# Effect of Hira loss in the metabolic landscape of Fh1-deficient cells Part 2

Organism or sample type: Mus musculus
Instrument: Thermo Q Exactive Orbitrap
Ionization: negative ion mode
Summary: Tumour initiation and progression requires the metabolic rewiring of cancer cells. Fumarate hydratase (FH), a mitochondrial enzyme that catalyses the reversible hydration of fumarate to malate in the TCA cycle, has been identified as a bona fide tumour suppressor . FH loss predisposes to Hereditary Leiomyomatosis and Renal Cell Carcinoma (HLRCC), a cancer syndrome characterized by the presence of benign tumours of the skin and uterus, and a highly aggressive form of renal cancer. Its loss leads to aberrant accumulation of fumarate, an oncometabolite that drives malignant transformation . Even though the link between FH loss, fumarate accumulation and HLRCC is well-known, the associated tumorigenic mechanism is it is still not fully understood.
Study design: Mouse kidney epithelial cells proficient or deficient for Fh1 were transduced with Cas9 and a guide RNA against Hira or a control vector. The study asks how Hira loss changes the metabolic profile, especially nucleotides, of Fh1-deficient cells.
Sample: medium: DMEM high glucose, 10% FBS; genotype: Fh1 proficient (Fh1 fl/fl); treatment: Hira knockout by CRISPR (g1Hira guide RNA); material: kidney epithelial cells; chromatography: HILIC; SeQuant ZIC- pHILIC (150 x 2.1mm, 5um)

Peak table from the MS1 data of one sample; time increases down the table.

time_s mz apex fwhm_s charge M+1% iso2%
392 156.067 2.3e5 84 - - -
392 201.077 1.7e5 179 - - -
392 106.041 1.6e5 10 - - -
392 180.842 7.7e4 20 - - -
395 461.130 1.6e5 24 - - -
395 147.030 1.3e5 179 - - -
395 566.039 1.1e5 18 - - -
395 101.064 7.3e4 48 - - -
395 115.053 6.8e4 10 - - -
396 292.005 2.8e5 25 - - -
396 302.007 1.4e5 26 - - -
396 269.961 8.8e4 30 - - -
396 178.844 7.0e4 21 - - -
398 140.919 7.3e5 14 - - -
398 463.128 1.4e5 24 - - -
398 135.082 1.3e5 279 - - -
398 139.007 1.2e5 35 - - -
398 167.851 1.1e5 29 - - -
398 215.093 8.7e4 65 - - -
398 343.092 7.7e4 20 - - -
398 185.045 7.0e4 91 - - -
399 142.917 7.1e5 21 - - -
399 105.019 5.8e5 10 - - -
399 241.145 2.2e5 170 - - -
399 169.850 1.6e5 26 - - -
399 486.113 1.5e5 23 1 31 -
399 205.083 1.3e5 78 - - -
399 484.115 1.3e5 25 1 30 -
399 103.015 9.8e4 190 - - -
400 290.007 2.7e5 25 - - -
400 300.009 1.6e5 28 - - -
400 254.882 1.3e5 23 - - -
400 267.963 1.2e5 20 - - -
400 114.062 6.8e4 18 - - -
400 101.057 6.5e4 8 - - -
401 219.165 1.2e5 86 - - -
403 252.884 1.4e5 20 - - -
403 114.052 1.3e5 19 - - -
403 219.167 1.2e5 42 - - -
403 295.084 7.3e4 16 - - -
404 222.765 7.3e4 33 - - -
405 115.040 4.8e5 149 1 7 -
405 145.062 2.1e5 35 - - -
406 212.024 1.1e5 50 - - -
408 325.144 7.0e4 28 - - -
409 187.061 1.1e5 47 - - -
413 237.092 9.0e4 10 - - -
413 312.012 7.3e4 14 - - -
414 83.025 1.6e5 6 - - -
414 106.041 1.4e5 8 - - -
414 123.902 1.0e5 16 - - -
415 282.085 7.1e4 16 - - -
419 219.184 1.1e5 183 - - -
421 224.013 2.5e5 13 - - -
421 226.010 1.2e5 11 - - -
423 92.928 2.1e5 6 - - -
424 169.834 3.5e5 25 - - -
424 167.837 3.4e5 21 - - -
424 197.808 8.8e4 14 - - -
425 136.892 6.0e5 15 - - -
425 132.868 3.0e5 10 - - -
425 171.832 2.0e5 19 - - -
428 261.055 8.2e4 16 - - -
428 137.892 7.9e4 34 - - -
428 132.067 7.4e4 14 - - -
429 85.030 5.3e5 10 - - -
429 421.931 9.4e4 15 - - -
430 94.925 3.5e5 10 - - -
430 154.037 3.0e5 45 - - -
430 173.045 7.6e4 59 - - -
430 366.016 6.8e4 24 - - -
432 116.072 4.2e5 20 - - -
432 442.162 3.1e5 40 - - -
432 575.060 1.1e5 20 - - -
432 331.150 1.0e5 19 - - -
432 150.890 8.4e4 18 - - -
432 419.934 6.5e4 14 - - -
433 361.975 1.9e5 24 - - -
433 363.972 1.8e5 24 - - -
433 573.063 1.0e5 21 - - -
433 308.010 9.7e4 20 - - -
433 181.062 7.5e4 25 - - -
434 135.895 2.3e5 50 - - -
434 457.146 2.2e5 31 - - -
434 515.104 1.8e5 29 - - -
434 459.142 1.2e5 19 - - -
434 258.056 1.0e5 30 - - -
434 478.139 8.3e4 15 - - -
434 159.103 7.3e4 151 - - -
435 94.925 5.2e5 5 - - -
435 136.863 1.2e5 28 - - -
435 168.836 1.1e5 31 - - -
435 443.166 9.9e4 28 - - -
435 150.887 7.6e4 18 - - -
435 417.190 7.6e4 9 - - -
437 114.056 7.1e5 28 - - -
437 286.912 1.4e5 13 - - -
437 152.884 9.0e4 19 - - -
437 195.051 8.7e4 38 - - -
437 365.969 7.4e4 21 - - -
438 134.865 2.3e5 59 - - -
438 71.014 1.5e5 14 - - -
438 215.047 1.2e5 6 - - -
438 101.057 6.6e4 21 - - -
439 440.165 8.8e5 43 1 28 -
439 92.928 8.4e5 14 - - -
439 260.980 2.9e5 26 - - -
439 258.982 2.8e5 26 - - -
439 517.101 1.7e5 28 - - -
439 323.079 1.4e5 24 - - -
439 154.928 7.5e4 23 - - -
440 161.046 4.9e5 31 - - -
440 256.060 3.1e5 31 1 8 -
440 247.040 2.8e5 23 - - -
440 209.067 9.8e4 13 - - -
440 216.087 6.8e4 9 - - -
442 101.024 3.5e5 68 - - -
442 215.001 1.7e5 20 - - -
442 149.045 6.9e4 5 - - -
443 245.043 7.4e5 25 - - -
443 143.035 2.7e5 26 - - -
443 215.019 2.2e5 20 - - -
443 217.041 1.1e5 24 - - -
443 308.116 9.8e4 15 - - -
443 169.066 9.3e4 10 - - -
443 215.117 7.4e4 6 - - -
443 217.062 7.0e4 8 - - -
443 277.033 6.6e4 23 - - -
444 94.925 7.5e5 9 - - -
444 215.066 2.1e5 11 - - -
444 71.014 2.0e5 10 - - -
444 214.947 1.2e5 23 - - -
444 509.069 1.1e5 19 - - -
444 316.140 1.1e5 21 - - -
444 476.142 1.1e5 28 - - -
444 137.001 9.1e4 5 - - -
444 172.830 9.0e4 34 - - -
444 565.031 6.7e4 23 - - -
445 73.030 6.7e5 10 - - -
445 215.044 4.6e5 23 - - -
445 366.109 3.9e5 18 - - -
445 246.110 3.8e5 39 - - -
445 361.008 2.2e5 29 - - -
445 242.115 1.1e5 25 - - -
447 113.025 3.9e5 28 - - -
447 360.131 1.1e5 13 - - -
447 399.131 8.3e4 15 - - -
447 718.161 8.2e4 10 - - -
447 290.007 7.0e4 18 - - -
448 449.114 7.1e5 28 1 21 -
448 87.009 4.1e5 67 - - -
448 156.043 2.6e5 20 - - -
448 217.019 2.2e5 21 - - -
448 242.104 1.6e5 36 - - -
448 507.072 1.5e5 26 - - -
448 279.099 1.4e5 25 - - -
448 205.053 1.3e5 16 - - -
448 96.966 9.2e4 10 - - -
448 223.109 8.2e4 28 - - -
448 422.159 7.5e4 33 - - -
448 149.045 6.6e4 6 - - -
449 283.030 8.3e5 24 - - -
449 319.007 4.5e5 24 1 23 36
449 329.153 2.5e5 46 1 29 -
449 275.099 2.3e5 41 - - -
449 282.034 1.9e5 26 - - -
449 239.029 1.2e5 19 - - -
449 242.052 1.2e5 24 - - -
449 293.011 1.1e5 12 - - -
449 201.088 1.0e5 24 - - -
449 243.087 7.7e4 49 - - -
449 379.146 7.4e4 5 - - -
449 241.030 6.9e4 12 - - -
449 312.146 6.8e4 11 - - -
450 215.025 4.3e5 20 - - -
450 139.007 2.1e5 33 - - -
450 441.081 1.8e5 19 - - -
450 215.050 1.7e5 19 - - -
450 318.010 1.2e5 22 - - -
450 217.014 7.9e4 17 - - -
452 138.020 7.0e5 18 - - -
452 168.078 2.5e5 23 - - -
452 419.177 1.7e5 51 - - -
452 71.014 1.5e5 7 - - -
452 244.119 1.2e5 31 - - -
452 377.149 1.2e5 18 - - -
452 253.999 1.1e5 25 - - -
452 660.202 6.6e4 17 - - -
453 383.123 7.4e5 19 1 20 -
453 391.155 4.7e5 20 1 19 -
453 136.033 2.9e5 64 - - -
453 427.131 1.7e5 19 - - -
453 214.995 9.9e4 25 - - -
453 274.105 9.1e4 35 - - -
453 332.060 7.5e4 7 - - -
453 96.960 7.4e4 19 - - -
453 181.063 7.2e4 7 - - -
454 451.110 3.0e5 25 1 28 -
454 295.984 2.1e5 26 - - -
454 328.169 1.8e5 49 1 25 -
454 310.130 1.6e5 35 1 18 -
454 180.075 1.4e5 18 - - -
454 399.097 1.1e5 10 - - -
454 215.056 9.5e4 9 - - -
455 196.074 6.2e5 19 1 9 39
455 210.932 4.5e5 40 - - -
455 361.141 2.7e5 14 1 22 -
455 209.934 1.3e5 24 - - -
455 98.974 1.2e5 13 - - -
455 119.050 9.4e4 7 - - -
455 368.117 8.2e4 11 - - -
455 443.079 7.9e4 15 - - -
457 188.093 7.6e5 33 1 9 -
457 306.077 6.7e5 34 1 12 -
457 273.101 5.9e5 45 - - -
457 205.075 5.6e5 29 - - -
457 146.082 4.2e5 20 - - -
457 240.022 3.8e5 25 - - -
457 163.040 1.9e5 21 - - -
457 109.041 1.6e5 6 - - -
457 347.138 1.5e5 31 - - -
457 297.981 1.3e5 25 - - -
457 211.040 1.2e5 21 - - -
457 241.094 7.1e4 6 - - -
458 117.019 8.3e5 29 - - -
458 207.072 2.0e5 26 - - -
458 239.004 1.0e5 13 - - -
458 224.093 9.4e4 20 - - -
459 417.180 4.8e5 50 1 22 -
459 226.109 2.4e5 35 - - -
459 250.050 1.5e5 36 - - -
459 330.919 1.0e5 24 - - -
459 303.145 9.2e4 18 - - -
459 108.902 7.2e4 28 - - -
460 174.947 2.6e5 24 - - -
460 178.054 2.5e5 41 - - -
460 312.909 1.3e5 21 - - -
462 96.966 1.2e5 18 - - -
462 180.058 1.0e5 11 - - -
462 174.077 7.3e4 24 - - -
462 181.029 7.3e4 24 - - -
464 132.946 6.1e5 34 - - -
464 96.922 2.6e5 41 - - -
464 198.954 1.4e5 28 - - -
464 181.063 7.4e4 16 - - -
464 180.080 6.5e4 15 - - -
465 129.039 2.4e5 20 - - -
465 134.943 2.2e5 35 - - -
465 78.959 1.5e5 33 - - -
465 96.960 1.3e5 20 - - -
465 187.098 9.3e4 98 - - -
465 197.068 8.0e4 28 - - -
467 98.974 1.2e5 5 - - -
467 252.942 1.2e5 28 - - -
468 172.958 1.1e5 30 - - -
470 98.974 1.3e5 5 - - -
470 314.906 7.1e4 13 - - -
472 158.040 1.8e5 20 - - -
472 97.004 1.4e5 16 - - -
473 97.973 2.1e5 35 - - -
474 99.926 7.1e4 24 - - -
474 192.067 6.7e4 28 - - -
475 89.970 6.8e4 21 - - -
477 72.943 1.6e5 19 - - -
477 87.973 8.8e4 15 - - -
477 838.008 7.2e4 10 - - -
478 105.019 2.3e5 42 - - -
479 142.973 1.8e5 14 - - -
479 195.976 1.7e5 15 - - -
479 158.082 1.6e5 54 - - -
479 193.979 1.4e5 15 - - -
479 286.880 1.3e5 16 - - -
479 70.946 1.3e5 18 - - -
479 197.973 8.4e4 14 - - -
481 183.082 4.8e5 35 1 11 -
481 116.035 2.9e5 120 - - -
481 140.976 1.8e5 16 - - -
481 142.051 1.8e5 63 - - -
481 102.020 1.2e5 73 - - -
481 112.999 1.2e5 88 - - -
481 164.012 1.1e5 16 - - -
481 288.877 1.0e5 14 - - -
481 144.970 6.5e4 14 - - -
482 376.119 3.9e5 13 1 21 -
482 165.034 3.1e5 11 - - -
482 112.986 2.2e5 53 - - -
482 130.889 1.9e5 18 - - -
482 128.892 1.8e5 19 - - -
482 346.891 1.5e5 21 - - -
483 289.070 7.3e5 20 - - -
483 139.985 7.0e5 5 - - -
483 73.030 6.8e5 10 - - -
483 193.013 6.4e5 19 - - -
483 175.072 4.8e5 6 - - -
483 232.094 3.8e5 5 - - -
483 174.947 3.5e5 5 - - -
483 114.031 3.4e5 19 - - -
483 283.069 3.3e5 5 - - -
483 259.130 2.5e5 10 - - -
483 291.067 2.5e5 21 - - -
483 252.066 2.1e5 6 - - -
483 195.010 1.9e5 16 - - -
483 220.083 1.7e5 6 - - -
483 284.049 1.7e5 6 - - -
483 146.046 1.2e5 49 - - -
483 132.030 1.0e5 9 - - -
483 202.083 1.0e5 6 - - -
483 164.039 8.9e4 9 - - -
483 132.067 8.8e4 5 - - -
483 131.046 8.4e4 5 - - -
483 209.934 7.3e4 8 - - -
484 208.935 9.0e5 6 - - -
484 111.020 7.8e5 6 - - -
484 285.046 5.7e5 5 - - -
484 304.016 5.5e5 10 1 7 68
484 210.932 4.3e5 5 - - -
484 88.004 3.1e5 38 - - -
484 290.089 2.7e5 8 - - -
484 362.103 2.2e5 9 - - -
484 457.146 2.1e5 11 - - -
484 170.833 2.1e5 9 - - -
484 363.972 2.0e5 10 - - -
484 329.153 2.0e5 8 - - -
484 361.975 1.7e5 9 - - -
484 515.104 1.6e5 9 - - -
484 241.094 1.5e5 6 - - -
484 275.099 1.4e5 8 - - -
484 517.101 1.3e5 9 - - -
484 197.093 1.3e5 33 - - -
484 207.068 1.2e5 5 - - -
484 243.062 1.1e5 6 - - -
484 308.010 9.7e4 9 - - -
484 459.142 8.1e4 15 - - -
484 449.113 7.9e4 5 - - -
484 331.150 7.4e4 5 - - -
484 183.103 7.3e4 68 - - -
484 144.030 6.6e4 39 - - -
486 440.165 5.8e5 9 1 32 34
486 85.030 5.7e5 69 - - -
486 132.868 3.8e5 68 - - -
486 178.051 2.2e5 104 - - -
486 152.872 1.4e5 8 - - -
486 310.130 1.1e5 9 - - -
486 219.164 1.1e5 36 - - -
486 172.830 1.1e5 9 - - -
486 154.869 1.1e5 8 - - -
486 168.836 1.1e5 10 - - -
486 219.034 1.1e5 13 - - -
486 421.931 8.6e4 8 - - -
486 365.969 7.0e4 9 - - -
487 154.037 2.1e5 10 - - -
487 575.060 7.8e4 9 - - -
487 366.016 7.2e4 8 - - -
487 253.093 7.2e4 6 - - -
487 152.884 7.1e4 11 - - -
488 73.030 7.9e5 13 - - -
488 129.056 4.4e5 79 - - -
488 171.832 2.2e5 13 - - -
488 217.040 1.5e5 20 - - -
488 149.044 8.3e4 24 - - -
488 573.062 7.7e4 9 - - -
488 108.022 7.4e4 19 - - -
489 136.892 6.4e5 15 - - -
489 115.040 6.2e5 67 - - -
489 150.890 9.0e4 19 - - -
489 159.103 7.6e4 11 - - -
491 102.056 6.4e5 105 - - -
491 169.834 4.3e5 10 - - -
491 167.837 3.0e5 13 - - -
491 166.052 1.6e5 11 - - -
491 224.013 1.5e5 11 - - -
491 132.900 1.1e5 14 - - -
491 296.989 6.8e4 5 - - -
491 217.066 6.5e4 11 - - -
492 199.134 1.1e5 65 - - -
493 73.030 8.0e5 8 - - -
493 98.025 7.2e5 34 - - -
493 239.030 3.9e5 11 - - -
493 261.012 8.7e4 13 - - -
493 226.010 6.7e4 5 - - -
494 450.119 1.4e5 11 - - -
494 241.028 1.2e5 10 - - -
494 131.071 8.8e4 64 - - -
496 181.029 5.0e5 23 - - -
496 163.062 3.6e5 67 - - -
496 205.072 2.7e5 15 - - -
496 325.095 1.7e5 15 - - -
497 392.160 8.0e5 19 - - -
497 109.041 3.4e5 5 - - -
497 83.025 3.3e5 8 - - -
497 603.248 1.1e5 20 - - -
497 99.020 1.1e5 9 - - -
497 125.036 1.0e5 10 - - -
497 407.115 9.0e4 11 - - -
497 625.230 8.6e4 21 - - -
498 203.054 8.7e5 18 - - -
498 211.001 6.8e5 11 - - -
498 363.151 2.3e5 13 1 16 -
498 317.109 1.9e5 15 - - -
498 370.116 1.5e5 18 - - -
